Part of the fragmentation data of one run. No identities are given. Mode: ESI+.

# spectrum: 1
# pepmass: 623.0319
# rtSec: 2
         m/z    Rel. Int.
     131.006           33
     168.008           24
     269.800           33
     289.939           26
     290.930           40
     324.896           33
     393.969           28
     395.960           25
     415.963           76
     455.992           21
     457.976           34
     458.989           32
     475.994           19
     477.990           88
     536.794           29
     540.004           51
     541.013           24
     558.008           43
     623.032          100
$$$$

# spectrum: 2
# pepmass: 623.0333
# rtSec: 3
         m/z    Rel. Int.
     158.964           21
     169.016           24
     294.975           26
     408.934           23
     416.961           17
     455.979           16
     457.389           21
     476.003           46
     477.992           48
     540.011          100
     541.021           14
     558.019           44
     623.031           67
$$$$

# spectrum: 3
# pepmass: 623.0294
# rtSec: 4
         m/z    Rel. Int.
      87.996           37
     383.895           28
     393.965           22
     394.975           24
     414.262           28
     415.980           19
     455.982           28
     475.996           33
     477.990           28
     540.002          100
     558.010           66
     623.036           72
$$$$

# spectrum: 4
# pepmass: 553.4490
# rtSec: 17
         m/z    Rel. Int.
     118.114            5
     130.077            6
     147.107           22
     154.999            5
     169.169            8
     176.102            7
     183.187           15
     191.115            5
     195.112            6
     197.170            6
     210.060            5
     210.092            5
     211.188           22
     212.191            5
     214.050            6
     227.150           10
     229.201           14
     244.179          100
     245.181           18
     249.115            5
     294.201            6
     297.205            5
     316.205            9
     325.249            5
     326.266            5
     342.210            6
     343.269            6
     401.257            5
     403.267            5
     404.245            8
     438.305            9
     439.285           26
     440.294           10
     440.338            6
     483.357            5
     553.451           15
$$$$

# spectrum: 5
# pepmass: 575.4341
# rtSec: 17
         m/z    Rel. Int.
     110.096            8
     162.083           11
     176.101           14
     183.184            6
     194.057            8
     210.094           11
     211.187            5
     217.177            6
     220.115            5
     223.201            8
     251.200           16
     259.159            5
     266.168            5
     273.177            7
     304.264            7
     314.247            6
     326.276            6
     331.227            6
     347.239            5
     348.259            6
     350.275            7
     365.184            8
     365.259            6
     379.275            7
     387.238            5
     401.257            8
     410.261            6
     428.299            8
     447.349           23
     448.350            9
     462.327            7
     515.359            8
     530.406           19
     558.404           12
     559.414            6
     575.435          100
$$$$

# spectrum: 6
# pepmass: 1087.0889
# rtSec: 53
         m/z    Rel. Int.
     166.085           22
     315.212            5
     329.177            6
     462.231            5
     632.221            6
     658.958            6
     756.643            5
     914.761            6
     922.008          100
     923.021           23
     924.012            6
     924.667            5
$$$$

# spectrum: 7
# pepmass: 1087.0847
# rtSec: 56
         m/z    Rel. Int.
     120.079            8
     166.085           25
     167.091            7
     219.133            4
     241.114            5
     289.125            5
     365.102            5
     442.198            5
     493.127            5
     523.156            5
     563.193            5
     614.296            5
     655.001            5
     888.325            5
     921.534            3
     922.010          100
     923.013           25
     924.020            9
     924.977            3
$$$$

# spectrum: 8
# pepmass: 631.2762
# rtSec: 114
         m/z    Rel. Int.
     147.076           14
     157.135           16
     166.053           26
     169.088           14
     177.083           15
     187.112           14
     193.087           13
     197.127           15
     199.109           36
     203.128           16
     210.997           14
     227.097           14
     230.081           15
     235.096           15
     245.097           14
     245.122           13
     263.104          100
     264.113           21
     274.114           15
     279.126           14
     284.107           21
     302.138           15
     307.192           18
     308.158           13
     314.066           16
     327.137           16
     351.171           13
     375.131           13
     383.015           13
     436.067           15
     444.664           16
     447.065           15
     471.289           15
     539.663           13
     622.274           13
     631.275           25
$$$$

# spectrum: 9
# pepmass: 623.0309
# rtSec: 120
         m/z    Rel. Int.
      96.967           44
     110.070           43
     112.049           40
     161.069           36
     170.134           39
     185.089           38
     189.089           44
     201.119           36
     204.974           34
     215.140           46
     230.136           35
     235.126           36
     243.087           35
     245.072           40
     245.128           47
     247.140           34
     263.104           38
     274.009           35
     279.127           36
     289.003           40
     310.112           39
     316.131           35
     344.120           35
     370.943           35
     408.183           37
     411.096           40
     437.172           40
     437.866           44
     455.990           35
     477.986           44
     528.184           36
     540.000          100
     547.096           37
     558.017           66
     604.167           35
     623.036           63
$$$$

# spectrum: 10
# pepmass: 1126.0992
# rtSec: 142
         m/z    Rel. Int.
     131.056            9
     146.064           16
     188.073           57
     188.103           10
     188.242           11
     189.079           14
     190.085           11
     203.053           13
     203.162            9
     204.960           12
     205.098          100
     206.098           30
     357.209           11
     381.182            9
     388.146           12
     466.206           19
     472.230           11
     486.989           10
     501.252           11
     511.222           12
     526.251           11
     545.321            9
     549.242           10
     633.562           11
     646.952           14
     707.744            9
     850.099           10
     872.235           12
     879.963           10
     916.260           13
     922.003           13
     922.090           10
     923.000           16
     944.000           13
     972.456           11
    1116.302           10
$$$$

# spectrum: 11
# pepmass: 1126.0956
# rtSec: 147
         m/z    Rel. Int.
     141.963           10
     142.150           11
     146.059           12
     188.071           91
     189.072           33
     203.043           14
     203.134           11
     204.795           11
     205.096          100
     206.101           10
     206.140           13
     216.911           12
     230.166           14
     233.146            9
     279.133           10
     280.134           12
     326.730            9
     366.164           30
     376.187           10
     376.218            9
     389.175           11
     392.839           11
     423.174           11
     433.203            9
     531.644            9
     539.621           10
     558.289           10
     716.162            9
     716.614           12
     783.386           11
     839.692           14
     922.006           20
     922.127           10
     922.178           12
     923.016           29
     924.020            9
$$$$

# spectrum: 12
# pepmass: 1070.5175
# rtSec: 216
         m/z    Rel. Int.
     197.139            4
     212.103           15
     226.121            4
     229.155           22
     230.158            4
     316.155            4
     325.184            3
     413.197            5
     439.294           11
     440.251           67
     441.252           19
     459.261            4
     472.244            7
     510.224            4
     527.250           17
     530.295            5
     554.338            4
     576.348            8
     588.301            4
     636.298            6
     668.364            7
     730.356            5
     737.381            6
     738.368            7
     741.392           11
     752.357            4
     753.384            6
     754.370            6
     755.393          100
     755.489            5
     756.401           62
     757.397           14
     758.395            6
     758.489            4
     759.426            4
     791.307            4
$$$$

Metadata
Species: Escherichia coli
Acquired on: maXis
Preparation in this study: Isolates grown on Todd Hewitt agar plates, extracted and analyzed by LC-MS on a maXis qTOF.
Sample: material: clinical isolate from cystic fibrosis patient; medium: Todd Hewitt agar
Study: CF Strains Todd Hewitt Agar
